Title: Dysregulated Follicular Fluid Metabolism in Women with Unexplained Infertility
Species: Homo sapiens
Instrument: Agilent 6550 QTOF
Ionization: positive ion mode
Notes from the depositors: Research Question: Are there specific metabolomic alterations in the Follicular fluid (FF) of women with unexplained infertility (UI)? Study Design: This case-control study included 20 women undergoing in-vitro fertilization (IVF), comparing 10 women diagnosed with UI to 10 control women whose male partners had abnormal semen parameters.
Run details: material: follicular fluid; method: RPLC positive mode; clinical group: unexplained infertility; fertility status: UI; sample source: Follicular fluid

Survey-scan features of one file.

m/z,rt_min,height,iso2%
166.0854,19.86,4.1e2,-
176.0995,19.86,3.8e2,-
258.9275,19.86,2.9e2,-
243.9239,19.86,2.7e2,-
181.0832,19.90,6.2e2,-
102.0543,19.90,4.8e2,-
476.6174,19.90,4.4e2,-
130.0855,19.90,3.7e2,-
191.0811,19.90,3.1e2,-
159.0762,19.92,8.1e2,-
141.9574,19.92,3.7e2,-
208.9553,19.92,2.7e2,-
237.1464,19.94,4.9e2,-
118.0643,19.94,4.7e2,-
326.2918,19.94,3.7e2,-
265.0593,19.94,3.7e2,-
544.5888,19.94,2.8e2,-
184.0275,19.94,2.5e2,-
147.0443,19.95,1.4e3,-
227.0743,19.95,4.5e2,-
200.0013,19.95,4.2e2,-
198.0926,19.95,3.6e2,-
223.1307,19.95,2.7e2,-
109.0647,19.97,1.0e3,-
163.0730,19.97,7.2e2,-
100.0385,19.97,6.9e2,-
189.9699,19.97,5.0e2,-
161.0367,19.97,3.7e2,-
418.6604,19.97,3.7e2,-
536.5719,19.97,3.3e2,-
434.8550,19.99,4.4e2,-
240.1580,19.99,4.0e2,-
182.0154,19.99,3.8e2,-
420.6556,19.99,3.1e2,-
114.0633,20.00,6.9e2,-
240.0827,20.02,3.2e2,-
370.7129,20.02,3.0e2,-
146.9940,20.05,5.1e2,-
206.9852,20.05,3.6e2,-
150.0552,20.05,3.5e2,-
147.0219,20.07,4.4e2,-
133.9736,20.07,3.9e2,-
155.1072,20.07,3.3e2,-
542.5887,20.07,2.6e2,-
137.0671,20.09,1.3e3,-
146.0698,20.09,5.7e2,-
125.1049,20.09,4.9e2,-
112.9693,20.09,4.4e2,-
101.0192,20.09,3.8e2,-
300.9132,20.09,3.1e2,-
161.0947,20.09,3.0e2,-
284.2929,20.09,2.9e2,-
255.0459,20.12,3.9e2,-
191.1054,20.12,3.2e2,-
145.0370,20.14,5.3e2,-
223.0919,20.14,4.3e2,-
117.9930,20.14,3.5e2,-
120.0478,20.16,8.9e2,-
227.0767,20.16,4.8e2,-
166.0507,20.16,3.4e2,-
544.5872,20.16,2.8e2,-
181.0833,20.17,4.6e2,-
189.0673,20.17,3.7e2,-
240.0836,20.19,5.0e2,-
199.0539,20.19,3.1e2,-
162.0635,20.21,6.7e2,-
281.2455,20.21,3.7e2,-
482.6335,20.21,3.6e2,-
147.0437,20.24,1.2e3,-
192.9269,20.24,5.0e2,-
184.0275,20.24,3.6e2,-
134.8859,20.24,3.4e2,-
221.1140,20.24,2.8e2,-
147.0529,20.26,1.1e3,-
173.0577,20.26,4.1e2,-
186.0668,20.27,6.2e2,-
478.6143,20.29,4.4e2,-
140.0335,20.29,4.1e2,-
238.0561,20.29,4.1e2,-
130.9956,20.29,4.0e2,-
201.0983,20.29,4.0e2,-
117.9931,20.29,3.6e2,-
484.6314,20.31,3.4e2,-
542.5906,20.31,3.1e2,-
127.0367,20.32,1.0e3,-
149.0653,20.32,9.3e2,-
155.1052,20.32,4.7e2,-
182.0636,20.32,3.6e2,-
217.0124,20.32,3.1e2,-
161.0945,20.36,3.8e2,-
189.9704,20.36,3.2e2,-
207.0786,20.36,3.1e2,-
362.6979,20.36,3.1e2,-
191.0806,20.36,3.0e2,-
252.1073,20.38,5.6e2,-
214.9702,20.38,3.8e2,-
109.0279,20.38,3.7e2,-
188.0697,20.40,4.3e2,-
419.3119,20.40,3.0e2,-
154.0488,20.43,7.3e2,-
100.0365,20.43,5.3e2,-
181.1209,20.43,5.0e2,-
279.2301,20.43,4.7e2,-
146.0913,20.43,4.1e2,-
133.9287,20.43,4.1e2,-
240.0606,20.43,2.9e2,-
127.0479,20.45,5.6e2,-
231.0824,20.45,5.2e2,-
160.0510,20.45,3.5e2,-
155.0423,20.45,3.4e2,-
151.0382,20.45,3.3e2,-
137.0417,20.46,6.1e2,-
484.6323,20.46,3.9e2,-
162.0525,20.48,6.8e2,-
128.0690,20.48,6.7e2,-
426.6737,20.48,6.2e2,-
205.0829,20.48,3.2e2,-
385.3420,20.48,2.6e2,-
114.0635,20.50,6.5e2,-
171.0607,20.50,5.5e2,-
227.0764,20.50,4.2e2,-
428.6715,20.50,3.4e2,-
202.1781,20.51,4.7e2,-
150.0546,20.51,4.2e2,-
313.2713,20.51,4.1e2,-
128.1063,20.51,4.0e2,-
184.0265,20.51,3.5e2,-
120.0542,20.53,9.4e2,-
163.0734,20.53,6.4e2,-
143.0810,20.53,3.9e2,-
161.0597,20.55,6.3e2,-
209.1520,20.55,3.8e2,-
173.0575,20.56,5.2e2,-
185.0422,20.56,3.2e2,-
127.0367,20.58,1.1e3,-
167.0687,20.58,5.6e2,-
132.8883,20.58,5.1e2,-
251.1988,20.58,4.8e2,-
174.0540,20.58,3.8e2,-
279.1579,20.58,3.4e2,-
174.1114,20.60,4.3e2,-
181.1209,20.60,4.2e2,-
133.9724,20.60,4.0e2,-
284.2929,20.60,3.5e2,-
196.8634,20.60,3.1e2,-
133.0651,20.63,6.1e2,-
171.0573,20.63,5.2e2,-
161.0702,20.63,4.7e2,-
166.0491,20.63,4.7e2,-
144.0637,20.65,4.4e2,-
434.8548,20.65,4.1e2,-
237.0622,20.68,5.6e2,-
115.0746,20.68,5.5e2,-
240.0520,20.68,3.9e2,-
201.1051,20.68,2.8e2,-
175.0170,20.68,2.6e2,-
134.0597,20.70,5.5e2,-
117.9933,20.70,5.4e2,-
109.0280,20.70,5.1e2,-
128.1064,20.70,4.2e2,-
120.1014,20.72,5.7e2,-
140.0684,20.72,4.1e2,-
146.0609,20.73,8.9e2,-
144.0010,20.73,8.0e2,-
206.9851,20.73,4.8e2,-
171.1110,20.73,3.8e2,-
482.6334,20.73,3.7e2,-
164.0534,20.73,3.3e2,-
120.0884,20.75,8.1e2,-
161.0594,20.75,7.2e2,-
108.0446,20.75,6.5e2,-
282.0804,20.75,5.6e2,-
143.1059,20.75,3.7e2,-
218.0211,20.75,3.7e2,-
209.1159,20.77,5.4e2,-
133.9733,20.77,4.1e2,-
419.3130,20.77,3.6e2,-
536.5723,20.78,4.5e2,-
139.9868,20.78,3.7e2,-
182.0155,20.78,3.5e2,-
101.0589,20.78,3.2e2,-
360.7018,20.82,4.4e2,-
211.0899,20.82,3.8e2,-
235.0934,20.82,3.3e2,-
148.0410,20.83,6.3e2,-
150.0561,20.83,4.8e2,-
227.0750,20.83,3.9e2,-
376.2577,20.83,3.8e2,-
255.0465,20.83,3.8e2,-
596.5289,20.83,3.0e2,-
145.0737,20.85,6.2e2,-
542.5889,20.85,4.3e2,-
259.0557,20.85,4.0e2,-
478.6150,20.85,3.7e2,-
145.1016,20.85,3.5e2,-
197.0712,20.85,3.1e2,-
135.0531,20.87,1.7e3,-
195.1341,20.87,5.7e2,-
174.0540,20.87,4.1e2,-
482.6345,20.87,3.4e2,-
252.7982,20.87,2.9e2,-
101.0192,20.88,4.7e2,-
161.0370,20.88,4.6e2,-
281.2466,20.88,4.1e2,-
255.1057,20.88,3.6e2,-
177.1262,20.88,3.4e2,-
145.0654,20.92,7.2e2,-
146.0909,20.92,6.8e2,-
162.0516,20.92,6.4e2,-
133.9278,20.92,3.2e2,-
149.0684,20.94,9.9e2,-
192.9269,20.94,6.0e2,-
407.1073,20.94,4.5e2,-
253.1050,20.94,3.7e2,-
240.0511,20.94,3.5e2,-
126.0542,20.96,6.7e2,-
172.0170,20.96,5.1e2,-
314.7764,20.96,3.0e2,-
125.0591,20.97,9.2e2,-
199.0911,20.97,5.5e2,-
201.1003,20.97,5.5e2,-
125.1051,20.97,4.8e2,-
115.0742,20.97,4.5e2,-
171.0605,20.97,4.5e2,-
198.8602,20.97,3.3e2,-
140.0339,21.01,5.4e2,-
215.0874,21.01,4.3e2,-
169.1213,21.01,3.7e2,-
418.6593,21.02,4.3e2,-
102.0541,21.02,3.8e2,-
313.2717,21.02,2.9e2,-
143.0815,21.04,3.7e2,-
147.0439,21.06,1.3e3,-
254.8219,21.06,4.7e2,-
237.0605,21.06,4.6e2,-
209.1154,21.06,3.3e2,-
252.1067,21.07,5.9e2,-
165.0530,21.07,5.2e2,-
207.0994,21.07,5.0e2,-
196.8639,21.07,4.3e2,-
123.0432,21.11,9.8e2,-
112.9769,21.11,4.2e2,-
135.0438,21.12,2.1e3,-
184.0278,21.12,4.1e2,-
235.0944,21.12,3.4e2,-
542.5903,21.12,3.1e2,-
191.0778,21.12,2.4e2,-
145.0380,21.14,7.0e2,-
186.0658,21.14,6.7e2,-
237.0629,21.14,5.8e2,-
128.0664,21.14,5.5e2,-
151.0382,21.14,5.1e2,-
150.0553,21.14,3.9e2,-
106.0844,21.14,3.7e2,-
134.8857,21.14,3.6e2,-
108.0668,21.16,1.1e3,-
157.0689,21.16,5.5e2,-
130.0845,21.16,5.2e2,-
101.0785,21.16,4.7e2,-
259.0542,21.16,3.1e2,-
191.1056,21.16,2.9e2,-
133.0650,21.17,6.3e2,-
214.9704,21.17,4.8e2,-
153.0570,21.17,4.7e2,-
202.1781,21.21,4.0e2,-
205.0837,21.21,3.1e2,-
181.0628,21.22,7.4e2,-
146.9942,21.22,4.5e2,-
372.7343,21.22,3.8e2,-
129.0682,21.22,3.3e2,-
182.0787,21.22,3.0e2,-
107.5451,21.24,9.8e2,-
148.0397,21.24,5.2e2,-
364.7211,21.24,5.2e2,-
478.6145,21.26,3.6e2,-
240.0558,21.26,3.3e2,-
145.0670,21.27,7.3e2,-
166.0490,21.27,5.2e2,-
118.0649,21.27,4.6e2,-
238.0570,21.29,5.1e2,-
101.0188,21.29,4.9e2,-
227.0761,21.29,4.4e2,-
181.1208,21.29,3.2e2,-
198.0937,21.31,4.5e2,-
231.0833,21.31,4.4e2,-
267.0779,21.31,3.3e2,-
213.0725,21.31,2.7e2,-
146.0606,21.32,8.9e2,-
125.0964,21.32,7.5e2,-
144.0635,21.32,5.2e2,-
370.3528,21.32,4.7e2,-
312.7728,21.32,3.7e2,-
259.0572,21.32,3.1e2,-
149.0681,21.34,1.0e3,-
163.0364,21.34,9.8e2,-
171.0601,21.34,5.0e2,-
223.0917,21.34,3.9e2,-
218.0221,21.34,3.9e2,-
407.1078,21.34,3.8e2,-
103.0385,21.34,3.5e2,-
175.0173,21.34,3.2e2,-
279.2299,21.36,5.8e2,-
126.0559,21.36,4.4e2,-
151.0394,21.36,4.1e2,-
476.6180,21.36,3.8e2,-
208.1332,21.36,2.6e2,-
102.0544,21.37,5.1e2,-
281.2456,21.37,4.2e2,-
252.7989,21.37,3.4e2,-
147.0530,21.41,1.2e3,-
115.0746,21.41,6.2e2,-
103.0537,21.41,4.4e2,-
162.0535,21.42,6.2e2,-
209.1148,21.42,4.2e2,-
108.0667,21.44,1.4e3,-
207.0793,21.44,4.3e2,-
144.9972,21.44,4.0e2,-
169.1211,21.44,3.9e2,-
120.0484,21.46,8.9e2,-
161.0597,21.46,7.0e2,-
153.0557,21.46,5.8e2,-
134.8858,21.46,4.4e2,-
133.9282,21.46,3.0e2,-
193.0484,21.47,5.2e2,-
143.1062,21.49,4.8e2,-
205.0830,21.49,3.7e2,-
215.0851,21.49,3.6e2,-
101.0589,21.49,3.4e2,-
225.1095,21.51,6.4e2,-
155.1068,21.51,6.4e2,-
192.8438,21.51,5.9e2,-
182.0152,21.51,4.9e2,-
161.0957,21.51,4.5e2,-
418.6583,21.51,4.0e2,-
128.1063,21.51,3.5e2,-
240.0553,21.51,3.4e2,-
157.0683,21.52,5.9e2,-
237.0628,21.52,4.9e2,-
407.1068,21.52,4.2e2,-
255.1047,21.52,4.1e2,-
284.2928,21.52,3.8e2,-
596.5300,21.52,3.4e2,-
482.6352,21.52,3.2e2,-
134.0597,21.54,5.1e2,-
255.0746,21.54,4.2e2,-
146.9938,21.54,4.2e2,-
150.0558,21.54,3.8e2,-
370.7134,21.54,3.5e2,-
155.0397,21.54,3.4e2,-
334.1051,21.54,2.4e2,-
199.0936,21.56,6.1e2,-
155.0693,21.56,6.1e2,-
164.0506,21.56,4.3e2,-
196.8629,21.56,4.3e2,-
188.0677,21.57,4.9e2,-
434.8548,21.57,4.0e2,-
169.0497,21.61,3.1e2,-
362.6977,21.61,3.0e2,-
229.0849,21.65,6.9e2,-
140.0682,21.65,4.9e2,-
255.2297,21.65,3.5e2,-
103.0385,21.65,3.3e2,-
147.0533,21.66,1.0e3,-
281.2464,21.66,4.4e2,-
510.8361,21.66,3.7e2,-
163.0730,21.68,8.1e2,-
120.1007,21.68,4.8e2,-
189.9698,21.68,4.7e2,-
542.5908,21.68,4.2e2,-
166.0857,21.68,4.0e2,-
102.0540,21.68,3.8e2,-
237.1466,21.70,6.1e2,-
123.0431,21.70,5.9e2,-
101.0188,21.70,4.0e2,-
540.5905,21.70,3.8e2,-
360.7018,21.70,3.8e2,-
147.0226,21.70,3.8e2,-
147.1144,21.70,3.7e2,-
149.1316,21.70,3.2e2,-
253.1052,21.70,3.0e2,-
129.0664,21.70,2.6e2,-
227.0757,21.71,6.1e2,-
166.0487,21.71,4.8e2,-
137.1316,21.71,4.4e2,-
259.0565,21.71,4.1e2,-
145.0441,21.71,4.0e2,-
125.0229,21.73,6.1e2,-
145.0372,21.73,5.6e2,-
161.0586,21.75,6.6e2,-
162.0528,21.75,6.0e2,-
198.1215,21.75,4.5e2,-
255.0455,21.75,4.2e2,-
267.0786,21.75,4.0e2,-
163.1101,21.75,3.4e2,-
148.0409,21.76,5.4e2,-
198.0922,21.76,3.4e2,-
120.0513,21.80,7.0e2,-
279.2301,21.80,4.3e2,-
476.6178,21.80,3.0e2,-
135.0437,21.83,2.0e3,-
